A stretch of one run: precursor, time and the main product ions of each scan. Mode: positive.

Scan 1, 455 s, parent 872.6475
184.0730=8%
687.6279=36%
689.5787=1%
789.6110=1%
813.5449=1%
813.5662=1%
814.6314=43%
872.6458=100%

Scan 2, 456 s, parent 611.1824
263.2351=3%
311.2581=11%
313.2734=43%
314.2776=15%
337.2733=39%
338.2747=11%
339.2867=12%
340.2940=4%
355.0701=4%
575.4986=100%
576.5059=71%
593.5098=6%
594.4974=3%
611.1800=11%

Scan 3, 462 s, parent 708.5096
383.1403=1%
439.2071=3%
495.2686=8%
551.3289=12%
607.3931=19%
663.4535=49%
663.5127=1%
667.2324=1%
708.5096=100%

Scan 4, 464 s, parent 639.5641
264.2688=9%
265.2696=8%
338.2755=7%
339.2824=14%
340.2954=11%
341.2960=11%
342.2982=6%
591.5881=3%
603.5757=4%
603.5969=10%
604.5277=100%
621.6046=57%
622.3036=7%
622.5427=18%

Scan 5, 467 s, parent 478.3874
88.1127=100%

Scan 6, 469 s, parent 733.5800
184.0723=3%
185.0807=1%
295.3130=1%
339.2882=6%
340.2900=12%
341.2938=9%
342.3034=6%
392.2965=4%
393.2929=8%
394.3026=4%
395.3021=4%
591.5567=4%
592.5632=12%
733.5826=100%

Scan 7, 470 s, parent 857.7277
184.0730=14%
781.6647=2%
798.5213=2%
799.6617=100%

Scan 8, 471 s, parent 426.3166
86.1017=4%
162.9439=14%
162.9585=4%
222.0127=3%
264.2653=17%
417.3097=22%
426.3171=100%

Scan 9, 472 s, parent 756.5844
184.0723=1%
320.3361=1%
337.2647=2%
339.2936=13%
365.3039=5%
367.3275=6%
390.2719=2%
390.2892=6%
392.2844=2%
392.3019=1%
418.3077=12%
615.5529=5%
615.5837=4%
756.5825=100%

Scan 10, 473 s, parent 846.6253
184.0725=18%
185.0777=1%
661.6111=15%
684.6457=1%
787.5702=3%
787.6702=8%
788.5965=9%
788.6663=100%
846.6295=51%

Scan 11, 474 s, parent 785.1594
184.0749=5%
252.2691=5%
264.2679=31%
282.2838=2%
574.5900=4%
586.5972=14%
588.6096=3%
604.6021=44%
605.6053=6%
622.6119=8%
623.6096=2%
764.2173=2%
766.6522=100%
767.6551=19%

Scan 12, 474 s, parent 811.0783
184.0733=1%
252.2690=2%
264.2683=29%
282.2796=3%
600.6044=2%
612.6079=14%
614.6242=3%
627.5859=7%
630.6184=46%
631.6226=1%
648.6304=6%
751.5753=10%
792.6698=100%
793.6730=4%

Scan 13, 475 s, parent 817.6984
184.0727=10%
185.0773=3%
186.0777=3%
187.0798=1%
637.6203=1%
637.6484=1%
654.6491=1%
655.6436=3%
758.5888=1%
759.5688=10%
759.6458=1%
815.0926=1%
817.6882=100%

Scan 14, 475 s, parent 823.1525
184.0712=69%
626.5498=12%
626.5831=22%
639.5679=11%
652.6039=12%
750.5744=20%
751.5835=18%
763.5776=18%
776.5959=48%
777.5936=31%
809.6453=100%
810.6318=42%
810.6594=82%
823.1612=65%

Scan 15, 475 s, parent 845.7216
184.0729=14%
787.6678=100%
845.7156=25%

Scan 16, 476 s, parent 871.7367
184.0732=14%
811.6562=1%
812.5653=4%
813.6852=100%
871.7296=24%

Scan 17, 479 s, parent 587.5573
239.2387=1%
313.2770=10%
314.2783=10%
551.4813=1%
551.5025=1%
552.4071=1%
552.5052=100%
570.5211=6%
587.5507=14%

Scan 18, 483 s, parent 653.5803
59.0629=22%
355.2884=3%
355.3207=2%
356.2811=5%
356.2968=2%
379.2753=3%
380.2830=4%
381.3134=3%
408.3178=2%
576.5159=2%
617.6050=4%
635.5906=4%
636.6057=2%
653.5763=100%

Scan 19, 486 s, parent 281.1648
57.0713=1%
65.0407=2%
121.0271=4%
122.0328=5%
123.0320=4%
127.0847=1%
149.0230=51%
150.0259=75%
151.0285=100%
205.0850=6%
205.0987=1%
206.0880=10%
207.0902=24%
281.1638=17%

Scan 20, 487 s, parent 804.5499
184.0727=39%
185.0758=14%
186.0766=8%
413.2677=5%
414.2671=5%
621.4841=9%
745.4752=10%
746.6040=3%
761.5487=3%
802.1629=2%
804.5530=100%

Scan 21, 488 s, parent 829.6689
184.0721=79%
185.0742=18%
186.0800=6%
264.2673=7%
619.6310=5%
631.6190=21%
648.6198=7%
649.6298=44%
666.6325=4%
667.6398=35%
764.5795=5%
769.5914=5%
811.6834=100%
823.6655=30%

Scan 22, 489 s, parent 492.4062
60.0813=2%
102.1281=100%
149.0240=18%
419.3573=12%
492.4110=80%

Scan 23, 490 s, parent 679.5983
59.0639=14%
379.2813=4%
380.2737=2%
380.3004=2%
381.2986=4%
382.3021=3%
408.3153=1%
490.3817=2%
574.4746=4%
602.5463=2%
662.4383=1%
662.5479=2%
662.6218=2%
679.5892=100%

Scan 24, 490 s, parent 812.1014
184.0727=100%
185.0771=12%
264.2675=26%
265.2642=13%
619.6159=13%
628.5903=27%
628.6194=26%
631.6152=45%
633.6375=10%
650.6559=15%
752.5824=63%
793.6477=15%
793.7032=17%
801.6907=11%

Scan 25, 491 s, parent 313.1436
65.0447=2%
91.0553=77%
105.0327=3%
121.0255=5%
123.1123=3%
149.0217=100%
205.0858=36%
269.0353=7%
295.2742=2%
296.1977=7%
313.1429=39%

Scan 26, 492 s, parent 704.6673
59.0618=8%
175.1513=2%
184.0717=20%
185.0747=5%
264.2646=1%
318.2157=3%
335.2158=4%
369.3482=10%
370.3512=2%
370.3688=2%
407.3112=4%
515.3979=3%
704.6589=100%

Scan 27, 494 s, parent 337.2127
59.0627=100%
201.0505=1%
279.0817=5%
279.1008=3%
337.2094=57%

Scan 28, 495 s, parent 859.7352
184.0733=11%
385.2694=2%
801.6783=100%

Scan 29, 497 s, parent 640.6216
236.2401=2%
264.2619=2%
269.2440=2%
282.2768=4%
339.2964=2%
340.2913=3%
341.2885=1%
341.3104=1%
604.5942=5%
605.5413=23%
622.6157=39%
623.3096=2%
623.5419=4%
640.6190=100%

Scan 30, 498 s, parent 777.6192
59.0625=6%
184.0695=6%
477.3715=3%
504.3647=1%
504.3853=2%
578.5048=3%
664.4427=3%
664.4715=4%
717.4688=3%
717.4847=1%
759.6221=6%
760.6415=4%
775.0891=3%
777.6259=100%

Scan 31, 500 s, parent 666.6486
59.0619=10%
264.2710=14%
311.2952=99%
339.2722=12%
367.3170=11%
369.3075=10%
369.3350=24%
497.2787=24%
610.3969=20%
630.6221=18%
631.5347=19%
631.5625=100%
648.6244=88%
648.6758=8%

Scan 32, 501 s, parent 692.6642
59.0630=7%
301.1393=12%
302.1406=8%
395.3086=2%
413.2672=26%
414.2709=44%
421.3176=3%
573.4952=4%
577.5202=8%
616.5910=3%
616.6037=2%
636.4105=3%
674.6425=2%
692.6642=100%

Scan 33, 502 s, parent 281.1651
57.0727=2%
66.0436=2%
93.0353=1%
94.0376=1%
121.0292=4%
122.0306=4%
123.0348=4%
149.0228=53%
150.0261=90%
151.0288=100%
205.0882=7%
206.0884=8%
207.0928=19%
281.1633=23%

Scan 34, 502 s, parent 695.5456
59.0630=10%
370.3494=1%
407.2671=5%
408.2545=2%
580.5369=100%
580.5870=4%
654.3248=5%
677.6435=3%

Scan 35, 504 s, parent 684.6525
221.0825=1%
263.2308=1%
280.2614=2%
281.2460=1%
298.2789=1%
368.3710=1%
422.3948=3%
537.4988=2%
648.6262=24%
666.6457=26%
667.4770=2%
684.6472=100%

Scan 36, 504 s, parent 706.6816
59.0617=6%
184.0667=3%
184.0775=2%
264.2760=1%
674.6089=3%
706.6758=100%

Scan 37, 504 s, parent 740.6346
59.0636=1%
59.0719=1%
282.2766=3%
361.2757=3%
439.3414=1%
453.3672=1%
467.3719=38%
467.4095=1%
495.3965=1%
551.4991=15%
551.5292=4%
599.4883=2%
705.5381=1%
740.6400=100%

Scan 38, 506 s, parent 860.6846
184.0730=4%
474.3730=2%
675.6317=17%
677.5588=2%
801.5526=3%
801.6802=1%
801.7109=1%
802.6799=33%
825.6799=4%
838.6740=1%
842.7009=2%
843.6968=3%
857.8606=1%
860.6736=100%

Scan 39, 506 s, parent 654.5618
282.2803=3%
355.2847=16%
381.2992=27%
383.3170=15%
409.3333=9%
437.3654=5%
493.4189=3%
521.4546=7%
549.4825=25%
577.5256=9%
618.6134=4%
619.5722=6%
636.6276=26%
654.5657=100%

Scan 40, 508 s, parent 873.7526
184.0727=11%
688.6296=2%
797.6862=1%
814.5734=1%
815.6979=100%
873.7502=31%

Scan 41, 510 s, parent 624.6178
237.2416=1%
252.2688=1%
253.2704=2%
264.2674=12%
265.2722=15%
266.2745=6%
282.2841=2%
283.2821=2%
339.2900=1%
588.5975=8%
604.6082=2%
605.6046=4%
606.6064=100%
624.6187=30%

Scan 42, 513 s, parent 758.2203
147.0671=1%
184.0735=3%
207.0325=1%
221.0833=3%
281.0511=12%
326.9662=1%
341.0174=6%
355.0694=3%
415.0374=4%
429.0870=7%
475.0037=1%
503.1067=10%
741.2011=1%
758.2227=100%

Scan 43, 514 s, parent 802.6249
184.0730=96%
185.0778=10%
219.1711=4%
661.6116=100%
784.6581=4%
784.6797=5%

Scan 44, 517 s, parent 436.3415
113.0616=7%
149.0230=66%
167.0285=5%
261.0393=6%
261.1430=5%
261.1510=8%
279.1582=28%
279.1743=10%
377.1312=19%
391.2817=75%
401.3404=4%
419.2402=6%
419.3023=8%
436.3391=100%

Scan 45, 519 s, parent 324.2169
101.0586=2%
115.0741=1%
149.0243=76%
205.0845=36%
279.1587=50%
307.1679=2%
307.2347=4%
324.2166=100%

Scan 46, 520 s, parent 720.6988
59.0633=7%
184.0727=6%
369.3426=1%
369.3599=3%
579.5328=23%
579.5665=5%
605.5440=11%
644.6387=3%
662.6481=1%
685.5670=1%
703.4034=1%
703.4764=2%
703.5438=3%
720.6972=100%

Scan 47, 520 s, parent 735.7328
59.0621=41%
88.1117=100%
184.0716=8%
184.0785=25%
184.0843=17%
264.2655=27%
610.2269=41%
618.6075=52%
618.6180=31%
618.6339=21%
630.6235=10%
630.6448=42%
636.6241=42%
648.6243=74%

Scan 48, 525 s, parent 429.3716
88.1120=2%
159.1186=2%
163.1061=3%
163.1138=2%
165.0930=18%
179.1088=2%
191.1120=4%
205.1227=4%
219.1367=4%
313.1253=2%
341.0130=2%
371.3307=2%
401.3530=2%
429.3746=100%

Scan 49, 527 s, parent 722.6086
59.0631=5%
229.1901=3%
243.2141=3%
287.2666=4%
301.2123=3%
319.2240=6%
369.3522=100%
581.5501=4%
603.5308=5%
607.5629=3%
687.5591=7%
705.5011=16%
705.5613=5%
722.6079=47%

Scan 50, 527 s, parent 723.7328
59.0622=14%
88.1125=13%
355.1873=9%
369.3523=46%
370.3560=52%
495.2609=15%
551.3311=16%
607.3871=17%
608.5513=7%
663.4536=100%
688.5687=8%
706.5209=8%
706.6169=10%
723.7369=62%

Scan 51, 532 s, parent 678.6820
59.0615=7%
279.2787=4%
369.3547=12%
580.5288=16%
643.5452=8%
643.5858=11%
643.6513=8%
660.6566=36%
661.4438=14%
661.5609=3%
661.6408=4%
661.6618=6%
661.6862=7%
678.6827=100%

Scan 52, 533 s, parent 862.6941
261.2233=4%
545.4539=9%
547.4679=9%
549.4908=14%
571.4681=8%
573.4906=13%
575.4960=4%
599.4979=10%
601.5123=4%
761.5688=3%
780.5300=6%
809.7154=3%
827.7047=100%
845.7274=4%

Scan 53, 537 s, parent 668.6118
339.2896=16%
367.3197=2%
369.3376=17%
397.3689=2%
609.6260=1%
631.5552=1%
633.5792=100%
651.5668=1%
651.5969=3%
668.6186=51%

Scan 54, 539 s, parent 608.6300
268.2984=22%
286.3119=2%
340.3595=5%
590.6166=15%
590.6445=4%
591.3478=2%
591.5976=4%
606.6880=1%
608.6325=100%

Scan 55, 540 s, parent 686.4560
149.0249=23%
167.0335=4%
205.0857=8%
261.1524=4%
279.1588=32%
299.2023=3%
317.2112=3%
369.3568=7%
370.3705=4%
391.2830=100%
408.3151=6%
669.5584=3%
684.2521=3%
684.3813=3%

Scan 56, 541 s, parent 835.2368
221.0840=2%
222.0743=2%
282.0493=2%
355.0708=5%
356.0689=5%
357.0610=4%
358.0678=3%
430.0775=3%
506.1159=2%
547.4664=2%
617.5033=2%
817.6886=5%
832.5490=1%
835.2388=100%

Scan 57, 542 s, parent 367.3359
88.0742=1%
88.1124=100%
89.0813=2%
89.1159=33%
145.1001=3%
157.1004=2%
161.1343=3%
173.1324=1%
241.1941=4%
280.0922=3%
301.1470=2%
301.2817=2%
322.3141=5%
367.3354=38%

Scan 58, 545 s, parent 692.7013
59.0648=2%
301.1407=32%
302.1429=21%
347.1713=2%
348.1728=2%
369.3405=3%
403.2425=3%
413.2638=62%
414.2681=100%
577.5219=12%
657.5453=1%
657.5972=2%
674.6603=2%
692.6999=43%

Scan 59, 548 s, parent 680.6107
369.3506=2%
383.1414=1%
439.2060=2%
495.2658=9%
551.3271=11%
607.3859=17%
645.5694=1%
663.4532=59%
678.4394=1%
680.6195=100%

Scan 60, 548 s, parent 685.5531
183.1746=3%
317.2086=5%
369.3508=7%
411.3458=34%
412.3488=46%
439.3761=40%
440.3806=62%
467.4070=47%
468.4117=100%
495.4396=16%
496.4429=39%
523.4718=7%
524.4750=22%
552.5122=4%

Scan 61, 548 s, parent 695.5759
147.1150=1%
161.1337=2%
205.1979=1%
243.2056=1%
257.2270=1%
273.2613=1%
327.2341=5%
367.3362=1%
369.3510=28%
407.3113=1%
571.4497=1%
580.5356=25%
646.6240=1%
695.5707=100%

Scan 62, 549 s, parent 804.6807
184.0730=10%
413.2630=15%
414.2681=14%
493.4267=1%
573.4894=2%
575.5137=1%
621.4803=5%
621.5065=1%
689.6575=3%
744.4604=2%
744.5952=2%
745.4706=4%
745.5073=1%
804.6839=100%

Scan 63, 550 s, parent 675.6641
360.3521=19%
640.6282=100%
658.6390=2%
675.6587=18%

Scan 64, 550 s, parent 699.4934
369.3478=5%
370.3633=5%
579.5088=3%
579.5382=15%
601.5197=27%
617.5394=2%
639.1650=2%
688.5659=1%
699.4886=100%

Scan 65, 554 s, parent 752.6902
59.0623=26%
88.1128=100%
89.1183=9%
132.1332=10%
361.2698=15%
369.3413=9%
369.3616=9%
439.3824=27%
519.4323=7%
519.4548=7%
523.4716=16%
551.5240=7%
685.6528=7%
717.6769=8%

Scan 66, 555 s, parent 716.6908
59.0629=15%
433.3315=1%
438.3564=1%
460.3742=1%
600.5065=2%
601.5237=1%
639.6221=1%
716.6873=100%

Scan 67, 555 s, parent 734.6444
147.1194=1%
184.0761=8%
313.2635=1%
369.3514=14%
461.3536=5%
495.4459=3%
551.5023=9%
575.5235=2%
609.2519=1%
671.5676=4%
699.7075=1%
716.6273=6%
717.6406=1%
734.6365=100%

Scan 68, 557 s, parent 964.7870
311.2411=2%
575.5038=3%
601.5173=12%
603.5310=13%
627.5246=5%
647.5106=4%
685.4236=3%
686.4272=4%
686.4544=2%
906.7381=2%
929.7584=40%
946.7977=2%
947.8032=2%
964.7828=100%

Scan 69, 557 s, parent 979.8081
59.0629=2%
320.9345=1%
700.6796=1%
701.5484=11%
701.6546=1%
711.6302=1%
849.6437=1%
894.6916=8%
894.7471=1%
897.7421=1%
920.7114=1%
926.8071=1%
944.7757=1%
979.8013=100%

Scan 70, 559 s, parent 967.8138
184.0733=7%
604.5037=1%
649.5225=2%
650.5190=2%
685.5724=3%
688.5746=6%
689.5732=7%
880.7252=3%
914.7462=1%
932.7756=17%
949.8190=5%
949.8546=2%
964.7420=1%
967.8105=100%

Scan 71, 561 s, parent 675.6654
360.3522=16%
640.6273=100%
658.6369=3%
675.6649=13%

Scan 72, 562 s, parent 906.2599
184.0711=1%
221.0836=2%
281.0516=3%
295.1017=1%
341.0172=3%
355.0698=9%
415.0365=1%
429.0882=13%
503.1070=2%
577.5175=1%
578.5203=1%
870.7427=1%
889.2358=1%
906.2562=100%

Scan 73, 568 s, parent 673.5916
135.1149=3%
147.1191=3%
161.1297=3%
175.1509=5%
177.1596=2%
243.2119=3%
247.2345=4%
273.2628=4%
305.2468=7%
367.3341=14%
369.3489=68%
655.6274=2%
655.6672=2%
673.5931=100%

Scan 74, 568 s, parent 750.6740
88.1128=17%
451.3815=3%
453.3900=5%
463.3787=1%
477.3923=4%
491.4138=2%
505.4348=1%
521.4487=1%
549.4846=3%
561.4861=2%
563.4936=2%
575.4998=4%
589.5223=1%
750.6717=100%

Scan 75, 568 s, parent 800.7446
184.0710=10%
264.2665=15%
392.2851=2%
479.4063=6%
501.3982=5%
502.5018=18%
505.4242=2%
518.4982=2%
527.4067=3%
555.4447=3%
599.5054=8%
718.6008=24%
782.7377=100%
800.7383=41%

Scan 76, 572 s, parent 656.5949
161.1351=5%
247.2505=4%
271.2303=5%
280.9956=2%
309.0495=8%
369.3519=100%
439.3759=18%
549.2849=5%
579.3605=2%
591.3772=11%
621.4319=3%
639.4254=4%
639.5675=21%
656.5896=49%

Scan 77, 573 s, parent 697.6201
59.0617=4%
59.0661=2%
514.4557=1%
577.5071=3%
582.5425=10%
582.5637=2%
637.3033=5%
679.4523=1%
680.6650=7%
695.3864=2%
697.6193=100%

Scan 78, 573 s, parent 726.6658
326.3172=2%
439.3801=7%
453.3930=9%
467.4102=16%
481.4272=18%
495.4440=4%
509.4530=20%
523.4618=3%
537.4941=9%
563.5504=1%
667.4991=4%
685.4213=3%
709.5132=1%
726.6634=100%

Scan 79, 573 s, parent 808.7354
88.1127=18%
184.0728=23%
521.4620=5%
523.4664=6%
549.4861=19%
551.4987=8%
577.5182=100%
603.5389=4%
625.5157=13%
749.5052=13%
749.5388=7%
773.6468=3%
791.6675=6%
806.0995=3%

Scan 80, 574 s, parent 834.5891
88.1136=16%
184.0735=8%
523.4706=4%
535.4353=3%
547.4673=9%
549.4857=7%
575.5013=100%
577.5148=4%
577.5580=2%
603.5392=48%
775.5150=5%
775.5444=3%
817.6981=4%
817.7260=4%

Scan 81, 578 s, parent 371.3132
59.0637=77%
101.0647=22%
111.0431=23%
129.0530=40%
166.9522=100%
241.1776=21%
250.9703=28%
266.9939=94%
268.2634=18%
268.9865=50%
355.0766=50%
355.0965=37%
355.2291=83%
371.3110=51%

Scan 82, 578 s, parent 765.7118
465.3923=30%
466.3956=49%
467.4080=62%
468.4130=95%
491.4075=57%
492.4117=100%
494.4316=18%
520.4399=30%
548.4763=30%
550.4930=22%
575.5026=25%
576.5035=79%
578.5226=36%
604.5387=23%

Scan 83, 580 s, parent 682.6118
161.1318=2%
175.1465=2%
243.2130=2%
279.2323=3%
297.2436=11%
367.3205=2%
369.3509=100%
497.2731=3%
553.3483=4%
609.4001=5%
647.6274=2%
665.4622=19%
665.5907=16%
682.6111=42%

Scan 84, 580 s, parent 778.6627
221.0499=16%
473.3337=24%
479.4120=22%
481.4236=97%
505.4223=26%
507.4446=33%
519.4386=58%
533.4569=20%
547.4699=14%
561.4913=73%
575.5069=34%
589.5084=15%
743.6218=100%
761.6385=32%

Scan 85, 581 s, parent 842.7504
521.4579=7%
522.4602=10%
523.4664=11%
543.4376=12%
545.4531=100%
547.4673=60%
571.4720=32%
573.4867=12%
575.4910=8%
597.4857=30%
599.5014=43%
601.5209=10%
807.6774=5%
825.6875=80%

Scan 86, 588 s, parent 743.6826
441.3851=3%
467.4082=3%
468.4118=10%
469.4156=16%
470.4181=11%
496.4402=5%
497.4458=9%
498.4501=7%
524.4756=5%
525.4766=10%
526.4815=9%
553.5068=5%
554.5111=6%
743.6838=100%

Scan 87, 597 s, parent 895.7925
573.4879=50%
574.4914=84%
575.5011=14%
576.5066=24%
595.4716=13%
596.4743=26%
597.4860=37%
598.4907=71%
599.5021=35%
600.5065=59%
602.5219=24%
623.5052=13%
624.5066=29%
878.7314=100%

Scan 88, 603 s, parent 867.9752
88.1121=40%
523.4639=38%
552.4973=23%
552.5234=21%
565.4662=37%
568.4470=37%
578.5188=66%
579.5276=100%
580.5261=26%
580.5430=24%
593.5045=29%
597.4992=22%
850.7178=34%
853.7552=26%

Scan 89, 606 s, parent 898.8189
576.5060=8%
577.5098=8%
597.4877=12%
598.4908=40%
599.4972=66%
600.5062=65%
601.5111=90%
602.5215=46%
603.5244=51%
624.4998=5%
625.5108=5%
863.7367=13%
881.7493=100%
895.8992=6%

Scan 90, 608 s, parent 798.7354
391.2776=12%
468.4131=5%
496.4532=8%
498.4502=5%
499.4441=5%
522.4484=6%
523.4743=4%
524.4783=6%
525.4813=9%
550.4985=6%
551.4800=5%
552.5221=6%
553.4963=6%
798.7370=100%

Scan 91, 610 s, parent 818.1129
184.0734=100%
520.5634=12%
523.4688=12%

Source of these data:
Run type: pooled QC
Study: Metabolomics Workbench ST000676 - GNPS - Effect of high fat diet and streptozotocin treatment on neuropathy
